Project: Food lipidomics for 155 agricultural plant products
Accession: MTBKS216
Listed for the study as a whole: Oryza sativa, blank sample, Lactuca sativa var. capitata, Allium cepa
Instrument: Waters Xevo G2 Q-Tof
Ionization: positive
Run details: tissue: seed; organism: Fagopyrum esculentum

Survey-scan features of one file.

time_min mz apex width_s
13.46 271.154 6.7e2 7
13.46 109.065 6.5e2 3
13.47 262.170 7.8e2 4
13.47 197.116 7.5e2 4
13.48 244.156 1.3e3 14
13.48 157.089 1.2e3 9
13.48 123.084 8.6e2 7
13.48 230.139 7.3e2 1
13.48 269.176 6.3e2 3
13.48 228.198 1.1e3 4
13.48 255.122 6.2e2 4
13.48 187.095 5.9e2 2
13.48 129.103 7.9e2 6
13.49 130.161 6.3e2 4
13.49 197.121 1.2e3 3
13.49 139.074 9.3e2 1
13.49 269.140 9.1e2 5
13.49 195.123 6.2e2 1
13.50 262.163 9.0e2 4
13.50 246.166 6.6e2 2
13.50 183.140 5.9e2 3
13.50 225.113 1.3e3 4
13.51 139.079 1.1e3 2
13.51 267.153 1.0e3 3
13.51 137.097 8.1e2 8
13.52 228.194 8.3e2 2
13.52 251.163 6.7e2 3
13.52 182.192 6.4e2 8
13.53 245.141 7.7e2 4
13.53 327.176 7.4e2 2
13.53 171.150 1.1e3 7
13.53 111.081 8.7e2 3
13.53 130.162 7.6e2 3
13.53 283.157 6.0e2 6
13.53 288.181 1.2e3 3
13.53 167.106 1.0e3 2
13.53 211.101 9.7e2 2
13.53 181.085 7.3e2 2
13.53 115.077 7.2e2 4
13.53 199.095 6.3e2 3
13.54 201.113 7.7e2 5
13.54 239.127 8.8e2 3
13.55 213.150 1.2e3 2
13.55 215.131 7.6e2 7
13.55 318.137 7.4e2 2
13.55 167.109 1.4e3 12
13.55 141.093 8.9e2 3
13.55 137.100 6.0e2 3
13.56 127.077 7.7e2 3
13.56 145.985 7.0e2 3
13.56 211.096 9.4e2 6
13.56 151.097 7.6e2 3
13.56 304.178 6.9e2 3
13.56 193.125 7.2e2 5
13.57 188.956 1.1e3 2
13.57 201.119 9.1e2 2
13.57 253.181 7.7e2 3
13.57 285.166 7.0e2 4
13.58 237.154 7.0e2 3
13.58 246.177 6.2e2 1
13.58 165.092 9.1e2 3
13.58 185.084 7.2e2 4
13.59 274.165 9.2e2 4
13.59 267.159 8.2e2 2
13.59 190.959 1.4e3 14
13.59 244.155 1.4e3 6
13.59 290.159 6.3e2 3
13.60 304.176 9.4e2 4
13.60 195.138 8.1e2 6
13.60 201.115 5.9e2 2
13.60 195.123 1.3e3 2
13.60 271.156 1.0e3 1
13.61 171.149 1.4e3 2
13.61 213.113 1.2e3 13
13.61 267.153 1.1e3 3
13.61 246.170 1.1e3 5
13.61 245.142 7.5e2 2
13.61 258.115 7.4e2 2
13.61 274.163 1.2e3 2
13.61 288.179 9.5e2 2
13.61 187.099 7.5e2 3
13.62 195.104 7.6e2 7
13.62 171.105 7.4e2 3
13.62 255.156 1.5e3 2
13.62 139.051 1.2e3 12
13.62 225.114 1.0e3 3
13.62 225.150 7.0e2 5
13.62 123.116 6.9e2 3
13.62 229.110 6.1e2 6
13.62 171.110 1.1e3 2
13.62 113.094 8.0e2 2
13.62 253.178 7.3e2 2
13.63 157.086 1.1e3 8
13.63 201.118 7.7e2 2
13.63 237.146 7.7e2 2
13.63 111.082 6.4e2 5
13.64 129.093 9.8e2 2
13.64 181.122 1.0e3 3
13.64 253.148 7.1e2 2
13.64 255.163 7.1e2 3
13.65 260.151 1.3e3 26
13.65 229.145 1.2e3 9
13.65 157.089 1.1e3 8
13.65 141.093 1.0e3 3
13.65 318.192 8.9e2 9
13.65 302.189 8.4e2 3
13.65 187.097 6.7e2 2
13.65 272.151 6.2e2 12
13.65 255.198 5.9e2 2
13.65 241.145 8.4e2 7
13.65 127.113 6.7e2 2
13.65 199.100 6.5e2 2
13.65 213.149 9.5e2 3
13.65 251.162 8.6e2 2
13.65 243.161 6.4e2 2
13.66 269.177 7.8e2 3
13.66 167.105 7.0e2 2
13.66 123.082 1.6e3 3
13.66 211.099 1.0e3 3
13.66 153.090 9.3e2 8
13.66 279.157 6.6e2 6
13.67 251.187 8.2e2 10
13.67 271.188 7.3e2 2
13.68 288.177 9.4e2 2
13.68 269.141 7.5e2 3
13.68 257.140 7.0e2 3
13.68 194.123 6.4e2 2
13.68 185.119 1.1e3 19
13.68 157.086 8.8e2 2
13.68 255.125 7.0e2 5
13.69 255.166 1.4e3 1
13.69 169.123 6.8e2 9
13.69 173.116 8.6e2 1
13.69 228.196 1.3e3 8
13.69 253.141 8.8e2 4
13.69 269.181 6.7e2 2
13.69 253.184 6.2e2 2
13.70 267.160 8.1e2 3
13.70 199.095 6.1e2 4
13.70 139.075 1.6e3 2
13.70 274.168 9.3e2 2
13.70 113.061 6.9e2 12
13.70 228.132 6.0e2 2
13.71 239.128 1.0e3 10
13.71 255.122 8.0e2 3
13.72 201.114 9.6e2 7
13.72 183.137 7.8e2 2
13.72 241.141 7.7e2 2
13.72 179.108 9.4e2 8
13.72 211.163 6.2e2 2
13.72 119.088 6.2e2 2
13.73 171.150 1.2e3 13
13.73 213.150 1.2e3 4
13.73 228.201 1.3e3 4
13.73 271.147 1.1e3 1
13.74 253.147 1.0e3 5
13.74 269.137 8.4e2 3
13.74 302.200 7.3e2 4
13.74 231.124 6.0e2 1
13.74 129.102 9.0e2 5
13.74 195.126 6.2e2 5
13.75 137.096 7.5e2 4
13.75 211.100 6.8e2 5
13.75 155.108 1.7e3 21
13.75 225.120 6.3e2 3
13.75 211.135 1.9e3 10
13.75 188.960 1.4e3 9
13.75 101.059 8.4e2 3
13.75 181.124 6.6e2 14
13.76 181.118 7.0e2 3
13.76 195.140 6.2e2 2
13.76 243.123 6.2e2 10
13.76 170.132 1.4e3 2
13.76 229.143 1.3e3 5
13.76 279.154 7.3e2 2
13.76 111.080 7.3e2 3
13.76 235.130 7.1e2 2
13.76 185.082 6.8e2 4
13.77 197.158 1.0e3 2
13.77 267.129 8.2e2 2
13.77 223.136 6.3e2 2
13.77 165.094 6.2e2 1
13.77 246.170 1.2e3 5
13.78 197.119 9.8e2 3
13.78 201.113 9.5e2 7
13.78 169.124 6.9e2 3
13.78 215.130 6.3e2 7
13.78 218.137 8.5e2 3
13.78 167.072 7.5e2 2
13.78 193.122 7.4e2 4
13.78 391.282 7.2e2 4
13.78 269.141 7.2e2 3
13.78 229.110 6.8e2 6
13.78 304.172 6.0e2 3
13.79 225.113 1.3e3 8
13.79 274.157 1.1e3 1
13.80 255.162 1.4e3 4
13.80 260.152 1.2e3 2
13.80 220.118 7.6e2 2
13.80 199.096 6.8e2 4
